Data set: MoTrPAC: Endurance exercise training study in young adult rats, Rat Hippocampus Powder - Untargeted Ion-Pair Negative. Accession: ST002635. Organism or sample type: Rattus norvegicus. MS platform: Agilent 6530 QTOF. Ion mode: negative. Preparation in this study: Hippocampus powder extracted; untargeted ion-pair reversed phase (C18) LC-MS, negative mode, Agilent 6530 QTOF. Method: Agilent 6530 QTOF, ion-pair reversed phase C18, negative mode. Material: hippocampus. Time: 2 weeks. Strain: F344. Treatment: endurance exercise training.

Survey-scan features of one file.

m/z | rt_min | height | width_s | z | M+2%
681.334 | 15.90 | 1.5e3 | 6 | - | -
1124.202 | 15.90 | 1.5e3 | 12 | - | -
712.434 | 15.90 | 1.2e3 | 14 | - | -
712.441 | 15.92 | 2.4e3 | 5 | - | -
610.372 | 15.92 | 2.1e3 | 9 | - | -
701.400 | 15.92 | 1.7e3 | 10 | 1 | -
736.056 | 15.92 | 1.2e3 | 23 | - | -
829.264 | 15.92 | 1.1e3 | 11 | - | -
820.220 | 15.95 | 4.1e3 | 8 | 1 | -
552.351 | 15.95 | 3.5e3 | 8 | 1 | -
1075.152 | 15.95 | 2.6e3 | 6 | - | -
1160.128 | 15.95 | 2.4e3 | 5 | 1 | -
574.333 | 15.95 | 1.9e3 | 7 | - | -
800.391 | 15.95 | 1.2e3 | 10 | - | -
905.197 | 15.97 | 3.9e3 | 7 | 1 | -
990.175 | 15.97 | 3.6e3 | 7 | 1 | 13
562.313 | 15.97 | 3.4e3 | 7 | 1 | -
562.356 | 15.97 | 2.2e3 | 9 | - | -
283.264 | 15.97 | 1.9e3 | 16 | - | -
644.317 | 15.97 | 1.2e3 | 7 | - | -
647.292 | 15.99 | 1.5e3 | 7 | - | -
546.318 | 15.99 | 1.1e3 | 11 | - | -
1003.673 | 16.00 | 2.1e3 | 6 | 1 | -
1088.650 | 16.00 | 1.4e3 | 6 | 1 | -
1173.629 | 16.00 | 1.1e3 | 6 | - | -
1108.715 | 16.02 | 4.7e3 | 7 | 1 | 20
1193.692 | 16.02 | 3.3e3 | 7 | 1 | 18
508.341 | 16.02 | 1.5e3 | 10 | - | -
837.309 | 16.02 | 1.4e3 | 7 | - | -
507.192 | 16.04 | 2.4e3 | 9 | - | -
752.331 | 16.04 | 2.1e3 | 8 | - | -
506.327 | 16.04 | 1.2e3 | 7 | - | -
1051.515 | 16.04 | 1.1e3 | 13 | 1 | -
425.188 | 16.05 | 3.8e3 | 9 | 1 | -
501.242 | 16.05 | 2.3e3 | 7 | - | -
863.575 | 16.05 | 2.1e3 | 6 | 1 | -
305.248 | 16.05 | 1.8e3 | 9 | - | -
586.222 | 16.05 | 1.7e3 | 11 | - | -
437.144 | 16.05 | 1.6e3 | 9 | - | -
749.357 | 16.05 | 1.5e3 | 7 | - | -
948.551 | 16.05 | 1.2e3 | 8 | - | -
945.576 | 16.05 | 1.2e3 | 6 | 1 | -
615.458 | 16.07 | 3.9e3 | 7 | 1 | -
504.217 | 16.07 | 3.2e3 | 8 | 1 | -
618.433 | 16.07 | 3.1e3 | 7 | 1 | -
756.310 | 16.07 | 3.0e3 | 13 | 1 | -
860.598 | 16.07 | 2.2e3 | 6 | - | -
811.676 | 16.07 | 1.6e3 | 5 | 1 | -
586.529 | 16.07 | 1.6e3 | 5 | - | -
923.866 | 16.07 | 1.6e3 | 7 | 1 | -
583.244 | 16.07 | 1.1e3 | 7 | - | -
700.432 | 16.09 | 1.4e3 | 8 | - | -
589.195 | 16.09 | 1.2e3 | 8 | - | -
510.162 | 16.09 | 1.2e3 | 8 | - | -
608.393 | 16.10 | 2.9e3 | 9 | 1 | -
696.345 | 16.14 | 1.2e3 | 6 | - | -
390.000 | 16.15 | 1.2e3 | 38 | - | -
889.575 | 16.15 | 1.2e3 | 8 | - | -
559.471 | 16.17 | 4.7e3 | 7 | 1 | -
537.489 | 16.17 | 4.0e3 | 6 | 1 | -
804.616 | 16.17 | 3.8e3 | 7 | 1 | -
732.453 | 16.17 | 1.5e3 | 10 | 1 | -
641.473 | 16.17 | 1.3e3 | 8 | - | -
416.242 | 16.19 | 3.8e3 | 7 | - | -
635.502 | 16.19 | 3.4e3 | 5 | 1 | -
670.463 | 16.19 | 2.6e3 | 7 | 1 | -
533.206 | 16.19 | 2.1e3 | 8 | - | -
669.458 | 16.19 | 2.0e3 | 7 | - | -
950.881 | 16.19 | 1.8e3 | 6 | 1 | -
463.159 | 16.19 | 1.4e3 | 5 | - | -
949.879 | 16.19 | 1.2e3 | 10 | - | -
667.490 | 16.20 | 2.9e3 | 6 | 1 | -
451.204 | 16.20 | 2.8e3 | 10 | 1 | -
413.267 | 16.20 | 2.5e3 | 8 | 1 | -
611.543 | 16.20 | 1.8e3 | 8 | 1 | -
536.180 | 16.20 | 1.3e3 | 7 | - | -
530.233 | 16.22 | 2.7e3 | 8 | - | -
907.530 | 16.22 | 2.0e3 | 17 | - | -
527.258 | 16.22 | 1.8e3 | 9 | 1 | -
1059.156 | 16.27 | 1.6e3 | 7 | 1 | -
821.034 | 16.27 | 1.3e3 | 19 | - | -
491.324 | 16.27 | 1.1e3 | 65 | - | -
481.124 | 16.27 | 1.1e3 | 17 | - | -
549.293 | 16.29 | 4.0e3 | 9 | 1 | -
634.270 | 16.29 | 2.8e3 | 8 | 1 | -
719.248 | 16.29 | 2.7e3 | 6 | 1 | -
804.226 | 16.29 | 2.0e3 | 8 | 1 | -
974.179 | 16.29 | 1.6e3 | 8 | 1 | -
546.317 | 16.29 | 1.5e3 | 11 | - | -
889.203 | 16.30 | 2.1e3 | 7 | - | -
1144.136 | 16.30 | 1.1e3 | 9 | 1 | -
492.320 | 16.39 | 1.7e3 | 29 | - | -
444.316 | 16.39 | 1.7e3 | 6 | - | -
391.291 | 16.39 | 1.3e3 | 7 | - | -
595.994 | 16.39 | 1.1e3 | 42 | - | -
1049.014 | 16.40 | 1.1e3 | 8 | 2 | -
1060.501 | 16.42 | 1.2e3 | 8 | - | -
889.523 | 16.45 | 2.5e3 | 15 | 1 | -
467.289 | 16.45 | 1.3e3 | 9 | - | -
1077.144 | 16.45 | 1.2e3 | 44 | - | -
307.264 | 16.47 | 1.5e3 | 13 | - | -
399.321 | 16.47 | 1.1e3 | 5 | - | -
913.580 | 16.47 | 1.1e3 | 6 | 1 | -
1122.996 | 16.49 | 1.8e3 | 64 | - | -
401.899 | 16.50 | 3.1e3 | 55 | - | -
861.504 | 16.50 | 1.7e3 | 5 | 1 | -
886.567 | 16.50 | 1.7e3 | 28 | - | -
269.248 | 16.52 | 1.5e3 | 11 | - | -
869.569 | 16.52 | 1.5e3 | 21 | - | -
1083.025 | 16.54 | 3.6e3 | 8 | 2 | -
1094.013 | 16.54 | 1.5e3 | 9 | 2 | -
900.591 | 16.54 | 1.4e3 | 17 | - | -
937.577 | 16.54 | 1.3e3 | 12 | - | -
1136.503 | 16.54 | 1.1e3 | 13 | 2 | -
1115.501 | 16.55 | 2.8e3 | 9 | 2 | -
793.579 | 16.55 | 2.7e3 | 5 | - | -
1157.986 | 16.55 | 1.7e3 | 9 | 2 | -
748.486 | 16.57 | 1.6e3 | 10 | 1 | -
572.312 | 16.60 | 1.4e3 | 11 | 1 | -
935.555 | 16.62 | 1.1e3 | 16 | 1 | -
459.328 | 16.64 | 1.6e3 | 6 | 1 | -
826.491 | 16.64 | 1.1e3 | 31 | - | -
878.515 | 16.65 | 2.5e3 | 47 | - | -
870.580 | 16.65 | 1.2e3 | 9 | - | -
1104.463 | 16.65 | 1.2e3 | 19 | - | -
822.605 | 16.67 | 3.8e3 | 16 | - | -
762.576 | 16.67 | 2.4e3 | 7 | - | -
729.593 | 16.69 | 2.2e3 | 9 | - | -
494.330 | 16.69 | 1.3e3 | 19 | - | -
836.511 | 16.69 | 1.2e3 | 16 | - | -
651.079 | 16.69 | 1.1e3 | 45 | - | -
339.200 | 16.70 | 1.4e3 | 60 | - | -
835.514 | 16.70 | 1.3e3 | 12 | - | -
845.557 | 16.70 | 1.2e3 | 9 | - | -
828.504 | 16.70 | 1.1e3 | 29 | - | -
819.551 | 16.72 | 3.8e3 | 17 | - | -
417.323 | 16.72 | 3.5e3 | 8 | 1 | -
907.537 | 16.74 | 2.1e3 | 18 | - | -
852.502 | 16.74 | 1.3e3 | 46 | - | -
963.492 | 16.74 | 1.2e3 | 23 | - | -
913.769 | 16.74 | 1.1e3 | 11 | - | -
1130.481 | 16.75 | 2.0e3 | 32 | - | -
544.282 | 16.77 | 2.4e3 | 68 | - | -
904.548 | 16.77 | 1.5e3 | 18 | - | -
590.393 | 16.77 | 1.5e3 | 8 | - | -
1082.721 | 16.77 | 1.1e3 | 19 | - | -
820.562 | 16.79 | 1.8e3 | 18 | - | -
766.559 | 16.79 | 1.8e3 | 41 | - | -
880.519 | 16.79 | 1.5e3 | 39 | - | -
928.535 | 16.79 | 1.2e3 | 21 | - | -
879.516 | 16.80 | 1.4e3 | 45 | - | -
848.521 | 16.80 | 1.2e3 | 8 | - | -
889.565 | 16.80 | 1.1e3 | 11 | - | -
891.536 | 16.82 | 1.6e3 | 25 | - | -
1062.517 | 16.84 | 1.6e3 | 8 | - | -
1094.015 | 16.85 | 1.2e3 | 9 | - | -
899.529 | 16.85 | 1.1e3 | 20 | - | -
847.522 | 16.87 | 2.0e3 | 30 | - | -
820.551 | 16.87 | 1.9e3 | 13 | - | -
850.528 | 16.87 | 1.5e3 | 10 | - | -
933.540 | 16.87 | 1.4e3 | 30 | - | -
885.603 | 16.87 | 1.2e3 | 17 | - | -
340.209 | 16.87 | 1.1e3 | 18 | - | -
838.558 | 16.89 | 1.3e3 | 12 | 1 | -
729.646 | 16.90 | 4.8e3 | 12 | - | -
819.570 | 16.90 | 3.4e3 | 22 | - | -
484.276 | 16.90 | 1.4e3 | 14 | - | -
819.591 | 16.92 | 2.7e3 | 17 | - | -
849.538 | 16.92 | 2.0e3 | 12 | - | -
1094.521 | 16.92 | 1.3e3 | 10 | - | -
903.468 | 16.92 | 1.2e3 | 10 | - | -
835.538 | 16.92 | 1.2e3 | 10 | - | -
1018.010 | 16.93 | 3.2e3 | 8 | 2 | -
1131.484 | 16.93 | 1.1e3 | 31 | - | -
734.611 | 16.93 | 1.1e3 | 18 | - | -
830.521 | 16.93 | 1.1e3 | 14 | 1 | -
774.585 | 16.95 | 1.7e3 | 45 | - | -
1019.497 | 16.95 | 1.3e3 | 11 | - | -
904.523 | 16.95 | 1.3e3 | 7 | - | -
477.951 | 16.95 | 1.2e3 | 12 | - | -
1060.500 | 16.95 | 1.1e3 | 10 | 1 | -
903.965 | 16.97 | 1.5e3 | 8 | - | -
873.573 | 16.97 | 1.3e3 | 33 | - | -
696.254 | 17.00 | 1.5e3 | 8 | - | -
532.249 | 17.02 | 4.7e3 | 11 | 1 | -
614.253 | 17.02 | 2.5e3 | 10 | - | -
650.529 | 17.02 | 2.4e3 | 7 | - | -
652.503 | 17.02 | 2.2e3 | 10 | 1 | -
753.524 | 17.02 | 2.1e3 | 7 | - | -
359.296 | 17.02 | 1.9e3 | 6 | - | -
620.200 | 17.02 | 1.8e3 | 8 | - | -
538.201 | 17.02 | 1.7e3 | 9 | - | -
731.537 | 17.02 | 1.7e3 | 14 | - | -
425.276 | 17.03 | 3.8e3 | 12 | 1 | 26
428.251 | 17.03 | 3.1e3 | 10 | 1 | -
649.529 | 17.03 | 3.0e3 | 10 | - | -
613.560 | 17.03 | 2.9e3 | 13 | 1 | 27
895.772 | 17.03 | 2.9e3 | 7 | 1 | -
756.500 | 17.03 | 2.5e3 | 8 | 1 | -
465.176 | 17.03 | 2.3e3 | 8 | - | -
617.227 | 17.03 | 2.2e3 | 10 | 1 | -
538.196 | 17.03 | 1.7e3 | 10 | - | -
873.776 | 17.03 | 1.4e3 | 4 | 1 | -
467.173 | 17.03 | 1.2e3 | 6 | - | -
699.227 | 17.03 | 1.2e3 | 11 | - | -
535.223 | 17.05 | 3.6e3 | 12 | 1 | -
529.275 | 17.05 | 3.6e3 | 13 | 1 | -
649.526 | 17.05 | 3.3e3 | 10 | - | -
1030.877 | 17.05 | 2.9e3 | 13 | 1 | 24
611.277 | 17.05 | 1.6e3 | 9 | - | -
1011.858 | 17.07 | 3.4e3 | 13 | 1 | 46
431.225 | 17.07 | 1.8e3 | 12 | - | -
835.532 | 17.07 | 1.6e3 | 13 | - | -
754.517 | 17.07 | 1.4e3 | 10 | - | -
513.228 | 17.07 | 1.3e3 | 11 | - | -
735.510 | 17.07 | 1.3e3 | 9 | - | -
510.255 | 17.08 | 2.1e3 | 12 | - | -
507.280 | 17.08 | 1.8e3 | 11 | - | -
958.964 | 17.08 | 1.5e3 | 11 | - | -
734.507 | 17.08 | 1.4e3 | 17 | - | -
874.573 | 17.08 | 1.2e3 | 13 | - | -
1029.875 | 17.10 | 4.1e3 | 13 | - | -
886.578 | 17.10 | 1.8e3 | 30 | - | -
889.527 | 17.10 | 1.8e3 | 11 | - | -
491.321 | 17.10 | 1.5e3 | 13 | - | -
937.977 | 17.10 | 1.3e3 | 9 | 2 | -
794.582 | 17.12 | 2.1e3 | 6 | - | -
957.472 | 17.12 | 1.8e3 | 6 | 2 | -
917.547 | 17.13 | 2.5e3 | 21 | - | -
564.345 | 17.13 | 2.0e3 | 7 | 1 | -
947.970 | 17.13 | 1.9e3 | 9 | 2 | -
847.557 | 17.13 | 1.3e3 | 13 | - | -
959.464 | 17.13 | 1.3e3 | 8 | - | -
944.587 | 17.15 | 1.6e3 | 12 | - | -
394.258 | 17.15 | 1.4e3 | 8 | - | -
391.284 | 17.15 | 1.3e3 | 10 | - | -
1105.537 | 17.17 | 3.1e3 | 10 | 2 | -
1159.999 | 17.17 | 2.2e3 | 11 | 2 | -
820.632 | 17.17 | 1.8e3 | 31 | - | -
977.913 | 17.17 | 1.2e3 | 10 | 1 | -
496.306 | 17.17 | 1.1e3 | 8 | - | -
572.312 | 17.17 | 1.1e3 | 10 | - | -
1180.502 | 17.17 | 1.1e3 | 16 | 2 | -
863.626 | 17.18 | 1.1e3 | 17 | - | -
1097.031 | 17.18 | 1.1e3 | 17 | - | -
1095.023 | 17.20 | 4.7e3 | 11 | 2 | -
1158.999 | 17.20 | 3.8e3 | 10 | 2 | -
1137.511 | 17.20 | 2.8e3 | 8 | 2 | -
957.633 | 17.20 | 2.0e3 | 40 | - | -
766.542 | 17.20 | 1.6e3 | 15 | - | -
446.332 | 17.22 | 2.3e3 | 8 | 1 | -
1105.037 | 17.22 | 2.2e3 | 12 | - | -
734.620 | 17.22 | 2.0e3 | 36 | - | -
958.620 | 17.22 | 1.9e3 | 29 | - | -
1180.000 | 17.22 | 1.4e3 | 11 | - | -
1106.535 | 17.22 | 1.3e3 | 9 | - | -
836.619 | 17.22 | 1.1e3 | 25 | - | -
1065.534 | 17.23 | 1.8e3 | 11 | - | -
1096.525 | 17.23 | 1.7e3 | 14 | - | -
801.613 | 17.25 | 2.7e3 | 27 | - | -
915.590 | 17.25 | 1.3e3 | 15 | - | -
898.613 | 17.25 | 1.3e3 | 17 | - | -
814.554 | 17.25 | 1.2e3 | 16 | - | -
414.331 | 17.25 | 1.2e3 | 28 | - | -
409.311 | 17.27 | 3.6e3 | 8 | 1 | -
410.162 | 17.27 | 1.3e3 | 23 | - | -
860.555 | 17.28 | 1.5e3 | 20 | - | -
861.567 | 17.28 | 1.4e3 | 10 | - | -
671.631 | 17.28 | 1.1e3 | 6 | - | -
879.522 | 17.30 | 1.4e3 | 15 | - | -
959.619 | 17.30 | 1.2e3 | 31 | - | -
941.603 | 17.30 | 1.2e3 | 12 | - | -
847.519 | 17.32 | 2.0e3 | 9 | 1 | -
886.587 | 17.32 | 2.0e3 | 15 | - | -
472.347 | 17.32 | 1.9e3 | 9 | - | -
903.574 | 17.32 | 1.2e3 | 27 | - | -
820.591 | 17.33 | 2.7e3 | 9 | - | -
598.516 | 17.33 | 1.3e3 | 22 | - | -
784.549 | 17.33 | 1.1e3 | 23 | - | -
819.582 | 17.35 | 3.0e3 | 13 | - | -
863.486 | 17.35 | 2.5e3 | 7 | - | -
703.595 | 17.35 | 2.5e3 | 30 | - | -
837.561 | 17.35 | 2.1e3 | 23 | 1 | -
636.010 | 17.35 | 1.1e3 | 13 | - | -
1076.533 | 17.37 | 2.7e3 | 11 | - | -
857.557 | 17.37 | 1.5e3 | 8 | - | -
704.573 | 17.38 | 3.9e3 | 29 | - | -
960.529 | 17.38 | 3.6e3 | 61 | - | -
427.322 | 17.38 | 2.5e3 | 8 | 1 | -
859.548 | 17.38 | 2.0e3 | 24 | - | -
856.569 | 17.38 | 1.8e3 | 25 | - | -
554.006 | 17.38 | 1.7e3 | 17 | - | -
798.537 | 17.38 | 1.2e3 | 27 | - | -
881.529 | 17.38 | 1.1e3 | 8 | - | -
850.542 | 17.38 | 1.1e3 | 63 | - | -
876.551 | 17.40 | 3.2e3 | 29 | - | -
472.004 | 17.40 | 2.2e3 | 21 | - | -
954.654 | 17.40 | 1.4e3 | 37 | - | -
944.578 | 17.42 | 2.0e3 | 27 | - | -
748.600 | 17.42 | 1.1e3 | 13 | - | -
818.591 | 17.43 | 4.7e3 | 29 | - | -
795.551 | 17.43 | 3.7e3 | 63 | 1 | -
956.636 | 17.43 | 2.2e3 | 47 | - | -
802.614 | 17.43 | 2.0e3 | 40 | - | -
962.544 | 17.43 | 1.6e3 | 18 | - | -
778.502 | 17.43 | 1.1e3 | 17 | - | -
943.586 | 17.45 | 2.7e3 | 29 | - | -
595.995 | 17.45 | 1.5e3 | 17 | - | -
733.623 | 17.47 | 5.1e3 | 43 | - | -
761.582 | 17.47 | 3.6e3 | 60 | - | -
881.637 | 17.47 | 3.5e3 | 40 | - | -
877.559 | 17.47 | 2.1e3 | 25 | - | -
940.602 | 17.47 | 1.9e3 | 23 | - | -
840.575 | 17.48 | 5.1e3 | 41 | - | -
824.609 | 17.48 | 4.4e3 | 31 | - | -
872.571 | 17.48 | 3.6e3 | 28 | - | -
744.605 | 17.48 | 2.7e3 | 19 | 1 | -
